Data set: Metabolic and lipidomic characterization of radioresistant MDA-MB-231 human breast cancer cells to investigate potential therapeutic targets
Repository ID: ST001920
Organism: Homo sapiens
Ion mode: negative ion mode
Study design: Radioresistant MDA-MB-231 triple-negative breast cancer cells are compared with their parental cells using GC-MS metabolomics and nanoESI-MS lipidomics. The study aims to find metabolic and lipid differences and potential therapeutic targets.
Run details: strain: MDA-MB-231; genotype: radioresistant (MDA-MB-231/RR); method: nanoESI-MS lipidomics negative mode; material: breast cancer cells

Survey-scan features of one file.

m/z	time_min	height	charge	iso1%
595.4	0.12	5.5e3	-	-
561.6	0.12	6.6e3	-	-
588.2	0.12	4.1e3	-	-
1066.7	0.12	3.5e3	1	86
806.9	0.13	4.9e3	-	-
583.2	0.13	7.1e3	-	-
559.1	0.13	6.6e3	-	-
789.3	0.13	6.0e3	-	-
550.1	0.13	4.2e3	-	-
719.6	0.13	3.8e3	-	-
589.3	0.13	3.1e3	-	-
576.7	0.13	3.0e3	-	-
509.5	0.13	4.2e3	-	-
567.6	0.13	4.5e3	-	-
577.6	0.13	4.2e3	-	-
622.1	0.13	3.1e3	-	-
632.6	0.13	3.8e3	-	-
567.0	0.14	5.0e3	-	-
582.0	0.14	5.0e3	-	-
534.3	0.14	3.7e3	-	-
766.5	0.14	3.2e3	1	56
561.2	0.14	7.1e3	-	-
721.6	0.14	4.2e3	-	-
508.3	0.14	3.4e3	-	-
864.5	0.14	3.0e3	1	70
561.7	0.14	6.6e3	-	-
577.2	0.14	4.1e3	-	-
540.0	0.14	4.0e3	-	-
552.1	0.15	4.4e3	-	-
511.4	0.15	3.9e3	-	-
560.3	0.15	5.2e3	-	-
596.5	0.15	5.1e3	-	-
556.9	0.15	4.8e3	-	-
758.2	0.15	3.8e3	-	-
568.2	0.15	6.3e3	-	-
818.4	0.15	5.7e3	-	-
509.1	0.15	5.0e3	-	-
587.9	0.15	5.0e3	-	-
591.9	0.15	4.7e3	-	-
630.9	0.15	3.3e3	-	-
579.0	0.15	3.1e3	-	-
608.6	0.15	6.9e3	-	-
808.8	0.15	4.5e3	-	-
592.2	0.16	6.0e3	-	-
628.4	0.16	3.0e3	-	-
539.0	0.16	6.4e3	-	-
1067.2	0.16	3.3e3	-	-
511.1	0.16	5.2e3	-	-
551.1	0.16	3.9e3	-	-
618.2	0.16	3.4e3	-	-
759.3	0.17	4.8e3	-	-
667.1	0.17	3.5e3	-	-
582.4	0.17	7.1e3	-	-
612.1	0.17	6.7e3	-	-
784.9	0.17	4.9e3	-	-
576.1	0.17	4.7e3	-	-
640.0	0.17	3.8e3	-	-
597.1	0.17	3.5e3	-	-
1061.5	0.17	3.0e3	-	-
558.5	0.17	5.4e3	-	-
718.6	0.17	5.4e3	1	73
589.3	0.17	3.5e3	-	-
608.7	0.18	6.4e3	-	-
606.6	0.18	4.8e3	-	-
579.2	0.18	4.6e3	-	-
591.7	0.18	3.6e3	-	-
784.6	0.18	5.0e3	-	-
591.1	0.18	3.5e3	-	-
595.6	0.18	4.1e3	-	-
639.7	0.18	3.3e3	-	-
557.3	0.18	5.0e3	-	-
666.2	0.19	4.7e3	-	-
557.0	0.19	4.7e3	-	-
630.3	0.19	4.6e3	-	-
552.2	0.19	4.3e3	-	-
784.4	0.19	4.0e3	-	-
587.8	0.19	3.8e3	-	-
593.1	0.19	3.8e3	-	-
539.1	0.19	6.7e3	1	53
818.4	0.19	5.7e3	-	-
607.5	0.19	4.3e3	-	-
642.1	0.19	3.2e3	-	-
582.6	0.19	6.6e3	-	-
589.7	0.19	3.7e3	-	-
512.1	0.19	3.1e3	-	-
836.1	0.19	3.0e3	-	-
558.0	0.19	4.0e3	-	-
831.8	0.19	3.6e3	-	-
791.4	0.19	3.2e3	-	-
762.6	0.19	3.0e3	-	-
785.2	0.19	6.7e3	-	-
590.2	0.19	5.0e3	-	-
758.1	0.19	5.0e3	-	-
805.7	0.19	3.5e3	-	-
861.6	0.19	3.2e3	-	-
578.2	0.20	7.0e3	-	-
575.7	0.20	3.7e3	-	-
750.5	0.20	3.4e3	1	65
567.3	0.20	4.9e3	-	-
640.1	0.20	3.9e3	-	-
1067.0	0.20	3.6e3	-	-
1064.0	0.20	3.5e3	-	-
835.1	0.20	3.4e3	-	-
722.6	0.20	3.3e3	-	-
1060.7	0.20	2.9e3	-	-
592.1	0.20	6.3e3	-	-
886.6	0.20	5.6e3	-	-
790.1	0.20	5.1e3	-	-
806.5	0.20	4.7e3	-	-
560.3	0.20	4.4e3	-	-
591.0	0.20	3.8e3	-	-
834.5	0.20	3.7e3	-	-
805.6	0.20	3.7e3	-	-
666.5	0.20	3.4e3	-	-
595.1	0.20	6.3e3	-	-
718.6	0.20	6.2e3	-	-
609.7	0.20	5.5e3	-	-
550.1	0.20	5.2e3	-	-
633.1	0.20	4.9e3	1	62
863.6	0.20	4.6e3	-	-
1062.5	0.20	3.7e3	1	99
576.9	0.20	3.7e3	-	-
832.8	0.20	3.5e3	-	-
1069.4	0.20	3.4e3	1	66
590.7	0.20	3.3e3	-	-
844.4	0.20	3.2e3	-	-
622.2	0.20	2.9e3	-	-
610.7	0.20	6.9e3	-	-
887.6	0.20	6.3e3	1	46
576.1	0.20	5.5e3	-	-
614.1	0.20	5.3e3	-	-
783.9	0.20	4.9e3	-	-
835.6	0.20	4.0e3	-	-
581.9	0.20	4.0e3	-	-
579.1	0.20	3.9e3	-	-
819.4	0.20	3.9e3	-	-
631.0	0.20	3.6e3	-	-
617.9	0.20	3.6e3	-	-
774.5	0.20	3.3e3	-	-
766.4	0.20	3.3e3	-	-
748.6	0.21	6.1e3	1	52
535.8	0.21	6.0e3	-	-
790.3	0.21	5.1e3	-	-
632.1	0.21	4.1e3	-	-
804.4	0.21	3.5e3	-	-
832.5	0.21	3.1e3	-	-
666.2	0.21	6.1e3	1	64
886.6	0.21	6.1e3	-	-
790.4	0.21	5.4e3	-	-
576.3	0.21	4.4e3	-	-
833.1	0.21	4.0e3	-	-
589.0	0.21	3.9e3	-	-
549.8	0.21	3.9e3	-	-
833.9	0.21	3.9e3	-	-
1065.7	0.21	3.7e3	-	-
1088.1	0.21	3.6e3	-	-
1066.0	0.21	3.3e3	-	-
837.5	0.21	3.3e3	-	-
817.5	0.21	2.9e3	-	-
775.6	0.21	2.9e3	-	-
583.3	0.21	6.7e3	-	-
784.1	0.21	4.9e3	-	-
719.6	0.21	4.6e3	-	-
598.0	0.21	3.7e3	-	-
598.4	0.21	3.5e3	-	-
1039.6	0.21	3.4e3	1	103
773.6	0.21	3.4e3	1	63
1088.3	0.21	3.1e3	-	-
593.6	0.21	6.6e3	-	-
761.6	0.21	5.3e3	-	-
757.9	0.21	4.5e3	-	-
597.4	0.21	4.0e3	-	-
552.9	0.21	3.9e3	-	-
818.5	0.22	5.6e3	-	-
538.1	0.22	5.0e3	-	-
835.3	0.22	3.7e3	1	80
1086.5	0.22	3.3e3	-	-
719.6	0.22	4.5e3	-	-
1064.7	0.22	3.5e3	-	-
626.3	0.22	3.5e3	-	-
1069.5	0.22	3.4e3	-	-
523.0	0.22	3.0e3	-	-
535.8	0.22	5.4e3	-	-
599.9	0.22	4.6e3	-	-
606.2	0.22	4.5e3	-	-
1038.9	0.22	3.1e3	-	-
606.5	0.22	5.0e3	-	-
776.5	0.22	3.1e3	-	-
819.5	0.22	5.1e3	-	-
749.6	0.22	4.0e3	-	-
591.0	0.22	4.0e3	-	-
569.2	0.22	3.3e3	-	-
775.6	0.22	3.1e3	-	-
629.6	0.22	2.9e3	-	-
592.1	0.23	6.4e3	-	-
577.3	0.23	3.7e3	-	-
590.1	0.23	5.6e3	-	-
615.2	0.23	4.7e3	-	-
766.5	0.23	3.9e3	-	-
591.6	0.23	3.6e3	-	-
